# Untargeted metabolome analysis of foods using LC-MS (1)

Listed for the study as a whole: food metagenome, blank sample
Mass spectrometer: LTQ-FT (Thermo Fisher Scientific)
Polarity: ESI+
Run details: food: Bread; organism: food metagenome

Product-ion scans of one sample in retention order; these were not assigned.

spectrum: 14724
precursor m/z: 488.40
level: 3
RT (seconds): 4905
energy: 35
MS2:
163.1029	7
213.6431	6
293.2795	5
429.4139	100
END

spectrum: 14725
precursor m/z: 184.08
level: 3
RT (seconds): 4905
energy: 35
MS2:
59.9223	29
85.9407	100
124.9895	41
149.6651	63
165.8907	33
END

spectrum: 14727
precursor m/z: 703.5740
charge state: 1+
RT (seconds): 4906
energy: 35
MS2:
521.2725	5
589.6321	5
626.5996	18
685.5771	100
695.1389	6
END

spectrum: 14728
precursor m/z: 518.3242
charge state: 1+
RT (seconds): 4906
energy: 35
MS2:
184.0981	17
500.4631	100
END

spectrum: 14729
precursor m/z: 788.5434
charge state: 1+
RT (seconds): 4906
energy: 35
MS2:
603.5085	24
604.5084	100
END

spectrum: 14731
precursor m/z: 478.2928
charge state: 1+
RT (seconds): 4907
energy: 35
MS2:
337.3421	57
460.1806	100
END

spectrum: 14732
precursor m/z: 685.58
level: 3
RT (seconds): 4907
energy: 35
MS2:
283.2834	8
449.5455	15
502.5555	16
626.3913	100
END

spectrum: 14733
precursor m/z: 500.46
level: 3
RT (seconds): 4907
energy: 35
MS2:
441.3570	100
END

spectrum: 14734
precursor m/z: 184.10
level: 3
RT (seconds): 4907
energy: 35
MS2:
85.9744	100
124.5898	37
166.0716	18
END

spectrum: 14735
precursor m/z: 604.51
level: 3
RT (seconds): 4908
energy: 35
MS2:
169.9473	44
179.3021	47
185.0767	15
190.0180	12
192.1017	47
247.0097	17
248.3701	14
255.3603	43
263.2765	100
264.4819	61
265.5453	83
277.2169	21
293.2303	17
319.6351	21
320.3801	14
322.1075	35
339.3808	10
341.3942	37
512.9905	27
598.8713	21
END

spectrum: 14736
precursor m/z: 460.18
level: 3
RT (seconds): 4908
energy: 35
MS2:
148.9961	7
151.1016	9
153.1518	6
154.9641	17
203.1839	7
245.3839	42
263.2266	94
293.0650	6
305.9371	4
306.5492	17
337.2018	5
347.0167	16
370.8789	5
403.1575	5
417.2629	100
442.2865	9
END

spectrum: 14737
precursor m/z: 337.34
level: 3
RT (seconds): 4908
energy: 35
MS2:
100.8349	31
109.0345	27
121.2113	26
124.9100	38
133.1142	13
135.0948	99
145.0995	40
147.2008	40
149.1639	29
159.1997	88
161.1106	45
177.1563	100
185.1367	22
189.0921	15
207.1501	23
235.2839	18
245.3941	60
248.9536	14
263.3495	88
277.3516	30
278.3843	15
319.3866	20
END

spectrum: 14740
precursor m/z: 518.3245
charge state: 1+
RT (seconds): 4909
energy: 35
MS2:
184.0989	19
500.3505	100
END

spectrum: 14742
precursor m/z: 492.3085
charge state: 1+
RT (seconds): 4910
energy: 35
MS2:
337.3467	100
474.3930	4
END

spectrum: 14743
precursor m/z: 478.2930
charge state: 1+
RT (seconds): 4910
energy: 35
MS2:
263.1999	8
337.3669	71
460.2095	100
END

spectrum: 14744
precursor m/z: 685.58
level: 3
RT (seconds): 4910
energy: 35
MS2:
502.5598	100
556.3390	64
626.2761	84
END

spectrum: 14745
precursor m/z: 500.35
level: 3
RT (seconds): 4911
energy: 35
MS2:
441.3579	100
END

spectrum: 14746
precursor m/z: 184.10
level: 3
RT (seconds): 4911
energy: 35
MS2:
59.7980	31
86.0396	100
124.9680	48
166.2319	14
END

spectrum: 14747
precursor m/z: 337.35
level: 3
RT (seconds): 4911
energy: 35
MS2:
107.1008	41
109.0479	32
119.0239	18
121.1438	30
123.0417	30
133.0150	34
135.1208	47
147.3004	48
148.8768	31
159.0889	13
161.0479	41
162.9543	51
165.1283	11
168.9587	15
175.0983	31
177.1806	19
181.1221	28
189.0251	18
203.2625	11
245.1119	37
263.4372	100
319.4572	16
END

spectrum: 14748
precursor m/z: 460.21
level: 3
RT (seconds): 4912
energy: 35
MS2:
154.9820	49
158.1639	12
223.3394	5
245.3081	23
253.1876	15
263.1678	100
277.1638	16
289.3105	10
306.3941	46
337.4643	9
362.1926	23
417.1808	67
442.5682	30
443.5837	11
END

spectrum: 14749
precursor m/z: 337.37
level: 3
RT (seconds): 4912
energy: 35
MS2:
109.0441	43
118.9950	14
121.0221	60
131.0323	40
139.0197	67
145.1698	13
147.0247	100
149.0628	23
150.8210	15
160.9957	90
165.2429	59
177.2518	33
191.2869	32
195.2603	15
209.0287	19
215.5280	33
216.9210	10
227.1938	18
245.5095	23
261.4259	26
263.2447	19
319.5706	87
END

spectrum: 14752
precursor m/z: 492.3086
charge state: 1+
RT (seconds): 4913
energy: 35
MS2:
337.2993	100
474.3578	4
END

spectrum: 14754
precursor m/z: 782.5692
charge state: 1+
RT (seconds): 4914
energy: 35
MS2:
262.0155	29
286.2267	65
305.3456	29
347.7078	38
356.3034	84
362.8802	69
464.7463	29
484.9651	40
488.2246	46
502.6619	62
507.5358	100
518.4253	57
520.6033	48
522.2394	40
526.5828	44
540.3514	57
565.9888	28
612.4964	28
643.2569	31
647.1197	28
763.6432	49
765.7996	51
END

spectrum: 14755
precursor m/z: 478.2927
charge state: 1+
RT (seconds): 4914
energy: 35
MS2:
337.2766	69
417.2545	5
460.2882	100
END

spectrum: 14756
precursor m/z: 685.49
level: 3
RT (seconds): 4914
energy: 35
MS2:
502.1945	32
502.8052	6
622.1748	13
626.4811	100
667.1906	6
END

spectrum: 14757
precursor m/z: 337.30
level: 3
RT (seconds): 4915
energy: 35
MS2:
105.0957	9
109.1169	16
111.0858	12
121.0761	29
122.9638	16
133.0252	29
135.1277	35
137.0238	10
146.9472	20
149.0266	26
153.1683	13
161.1084	42
163.1790	25
165.1309	12
172.8248	7
175.0796	36
181.0853	7
189.1289	13
195.3058	7
245.1601	61
263.1827	100
319.0656	12
END

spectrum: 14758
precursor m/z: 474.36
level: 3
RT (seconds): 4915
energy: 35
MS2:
202.4452	35
280.4156	40
318.3790	100
330.1747	86
375.3578	52
446.2818	55
END

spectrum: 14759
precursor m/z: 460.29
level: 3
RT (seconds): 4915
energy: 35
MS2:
137.0310	12
181.0896	11
209.9383	4
245.3255	27
263.1467	100
289.1823	5
306.5050	18
362.2260	6
370.4210	6
403.0335	7
416.9536	28
442.1777	11
END

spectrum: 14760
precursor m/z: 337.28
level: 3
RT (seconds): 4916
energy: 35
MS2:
109.0809	73
119.0594	20
121.1393	15
129.0018	21
133.1725	13
135.0975	43
147.1332	26
148.9662	52
151.2222	26
161.0777	26
171.2637	15
185.1344	36
189.1125	48
207.1828	17
213.3550	22
231.6063	16
245.4401	50
263.1872	100
265.5751	14
277.5652	14
283.3650	29
319.3947	91
END

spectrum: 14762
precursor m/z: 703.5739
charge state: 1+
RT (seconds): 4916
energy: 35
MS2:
542.5753	4
563.5546	6
626.4540	9
685.4681	100
686.6027	34
END

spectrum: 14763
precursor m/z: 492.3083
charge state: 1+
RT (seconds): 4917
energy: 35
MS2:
337.2719	100
474.2201	5
END

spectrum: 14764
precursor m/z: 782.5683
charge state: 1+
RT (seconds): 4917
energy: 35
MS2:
262.1000	39
262.9213	75
478.5780	15
484.5856	26
502.4182	100
507.0565	9
520.3615	56
641.1848	14
661.0831	94
719.1234	33
751.2046	28
764.1744	28
764.9593	66
END

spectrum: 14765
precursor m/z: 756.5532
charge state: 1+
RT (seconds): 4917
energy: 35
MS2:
320.3652	42
377.4138	88
461.4312	18
478.3638	100
496.6638	19
500.4891	30
501.3633	24
505.5640	30
518.5446	40
540.8654	96
566.7131	21
595.1203	10
621.1636	71
624.7183	19
639.1476	94
667.8952	50
685.4183	37
719.1125	29
725.9741	38
729.2186	56
739.6370	46
740.8506	18
END

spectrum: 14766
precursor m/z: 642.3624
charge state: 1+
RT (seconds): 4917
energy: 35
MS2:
540.3871	8
558.3030	62
588.2310	14
605.8284	5
606.4617	22
624.3354	100
END

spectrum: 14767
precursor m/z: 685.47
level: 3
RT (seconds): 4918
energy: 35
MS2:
264.3576	14
278.3944	30
502.6743	18
626.3429	100
END

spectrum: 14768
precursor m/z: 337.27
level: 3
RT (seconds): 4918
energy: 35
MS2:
106.9740	20
108.9918	31
118.9554	10
121.0619	17
123.0999	20
133.0021	16
135.0979	24
137.0038	9
143.0904	10
147.0434	24
149.1444	34
151.1411	13
161.0833	41
163.0738	31
165.1336	15
175.1322	63
177.1453	12
179.0177	14
189.0941	17
207.1327	8
245.2199	56
263.3503	100
END

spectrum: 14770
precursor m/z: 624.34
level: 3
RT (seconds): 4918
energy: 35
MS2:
540.3301	17
558.2530	100
588.3350	24
606.2113	63
END

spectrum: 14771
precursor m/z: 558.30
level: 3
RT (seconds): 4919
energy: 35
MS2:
220.0991	18
339.2726	43
540.4516	100
END

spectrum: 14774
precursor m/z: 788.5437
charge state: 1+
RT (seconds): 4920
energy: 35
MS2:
603.5696	100
END

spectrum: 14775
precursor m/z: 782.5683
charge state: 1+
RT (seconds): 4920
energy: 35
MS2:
262.1930	100
371.1682	52
430.7880	27
496.5610	12
500.4075	13
504.7263	15
506.1136	47
526.5613	15
552.4222	12
624.6512	27
641.8716	14
665.3766	32
690.7389	22
723.4742	20
746.4662	19
764.5854	95
END

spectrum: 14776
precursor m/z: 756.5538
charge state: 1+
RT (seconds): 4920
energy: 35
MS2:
369.4404	19
500.4709	19
574.8134	45
595.8093	17
616.6862	47
654.3489	100
660.7834	73
711.4590	19
END

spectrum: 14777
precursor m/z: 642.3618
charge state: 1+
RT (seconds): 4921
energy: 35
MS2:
540.3629	9
558.2590	77
588.3713	13
606.2541	47
624.3161	100
END

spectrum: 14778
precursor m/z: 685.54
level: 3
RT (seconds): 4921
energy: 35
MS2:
264.1795	6
502.4908	58
516.8156	5
626.2097	100
626.9299	19
END

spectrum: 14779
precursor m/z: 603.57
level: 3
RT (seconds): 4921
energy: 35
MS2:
178.8438	12
221.6502	24
245.4316	100
263.2758	65
265.1947	66
303.3683	15
321.2452	11
325.1365	16
339.6506	11
461.5627	17
480.1862	14
529.6663	8
END

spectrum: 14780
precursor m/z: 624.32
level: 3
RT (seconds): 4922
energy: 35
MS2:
540.4059	20
558.2961	100
588.3284	22
606.2454	41
END

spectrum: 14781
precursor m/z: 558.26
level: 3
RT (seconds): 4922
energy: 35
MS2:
219.9704	12
339.3839	31
540.4371	100
END

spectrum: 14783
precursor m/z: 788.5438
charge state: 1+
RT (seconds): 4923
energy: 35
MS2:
603.4937	100
END

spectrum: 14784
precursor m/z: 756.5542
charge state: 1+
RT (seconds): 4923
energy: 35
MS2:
269.9563	18
324.1319	17
383.4407	44
401.3734	32
457.3333	15
478.0499	100
494.4304	55
496.2061	11
606.6866	26
610.9614	29
614.5680	45
615.2919	10
617.1318	38
640.3529	14
697.1788	19
708.3336	21
723.7691	40
726.6649	10
738.0764	23
738.6891	58
739.5916	21
741.9296	77
END

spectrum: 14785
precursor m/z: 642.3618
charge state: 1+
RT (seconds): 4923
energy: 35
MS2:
540.3486	6
558.2806	75
588.3169	18
606.2945	40
624.3006	100
END

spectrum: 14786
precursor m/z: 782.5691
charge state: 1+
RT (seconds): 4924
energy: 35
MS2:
244.1160	48
262.0398	26
382.9172	25
407.9411	33
449.3696	42
454.2040	50
479.5845	62
501.4838	43
504.0196	71
518.3157	17
519.4287	34
528.6982	35
558.1299	41
581.7023	56
595.4904	100
597.1127	60
634.8019	39
697.4242	58
724.3987	40
725.8986	42
730.3608	86
END

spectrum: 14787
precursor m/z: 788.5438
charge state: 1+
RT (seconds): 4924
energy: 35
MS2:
462.3823	6
494.7697	5
507.4850	5
603.8712	6
604.8757	78
605.6939	100
649.4345	6
691.7528	5
692.7005	5
772.2794	6
773.3416	4
END

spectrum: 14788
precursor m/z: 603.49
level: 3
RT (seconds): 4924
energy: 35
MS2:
223.1240	29
262.9568	17
263.5858	18
264.5566	8
265.2758	62
270.3896	29
319.5958	100
381.2190	7
445.0959	9
511.5255	14
529.5095	66
END

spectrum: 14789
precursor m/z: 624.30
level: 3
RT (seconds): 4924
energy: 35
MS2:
339.4385	5
540.4344	20
558.3617	100
588.3226	24
606.1556	46
END

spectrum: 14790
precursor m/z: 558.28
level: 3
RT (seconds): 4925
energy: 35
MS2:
220.0937	10
339.4170	28
540.3644	100
END

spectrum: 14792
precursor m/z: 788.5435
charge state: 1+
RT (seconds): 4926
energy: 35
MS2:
603.5362	100
END

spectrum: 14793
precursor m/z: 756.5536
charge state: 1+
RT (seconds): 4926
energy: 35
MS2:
291.9514	64
415.9965	20
478.1982	59
499.7359	52
500.5234	20
508.3777	22
527.1903	39
542.3078	67
554.1622	17
565.0681	14
571.3761	15
573.8602	48
576.7334	25
614.8672	42
615.8068	100
652.5468	19
658.8432	17
718.3851	39
720.6143	42
726.7462	61
737.3560	21
738.3682	17
END

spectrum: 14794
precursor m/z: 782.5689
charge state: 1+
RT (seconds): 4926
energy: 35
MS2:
263.2768	16
369.2126	41
413.2312	55
414.9473	29
479.2991	32
536.0229	100
544.4468	71
603.2789	38
765.0360	34
END

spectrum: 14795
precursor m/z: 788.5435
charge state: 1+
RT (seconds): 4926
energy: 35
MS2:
603.4030	19
604.4931	44
605.5933	100
771.9150	4
772.5372	5
END

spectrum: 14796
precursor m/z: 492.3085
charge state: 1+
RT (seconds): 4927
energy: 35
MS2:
183.9989	92
338.2968	21
339.3143	23
476.3689	100
END

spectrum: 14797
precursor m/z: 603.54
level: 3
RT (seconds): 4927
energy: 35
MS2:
170.8758	23
187.1476	41
205.5707	96
263.2802	45
265.2080	75
266.8006	30
301.5396	46
319.4101	19
321.2227	58
325.1020	27
341.4924	74
389.7468	24
511.8071	27
529.6825	100
END

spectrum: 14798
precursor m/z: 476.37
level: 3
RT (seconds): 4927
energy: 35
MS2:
163.1441	15
180.9092	40
257.4314	5
281.0402	4
384.4831	9
403.1415	5
417.2294	100
END

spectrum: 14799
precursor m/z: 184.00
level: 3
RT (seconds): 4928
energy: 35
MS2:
85.9831	100
124.9046	32
END

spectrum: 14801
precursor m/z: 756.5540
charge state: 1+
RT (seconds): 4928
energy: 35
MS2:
496.4201	20
500.3610	23
502.5217	19
518.3867	100
530.7368	16
547.5884	28
553.5276	15
565.1504	46
574.7717	51
615.2718	8
615.9487	45
660.5215	41
687.3987	46
697.4223	11
738.1840	41
739.5923	45
END
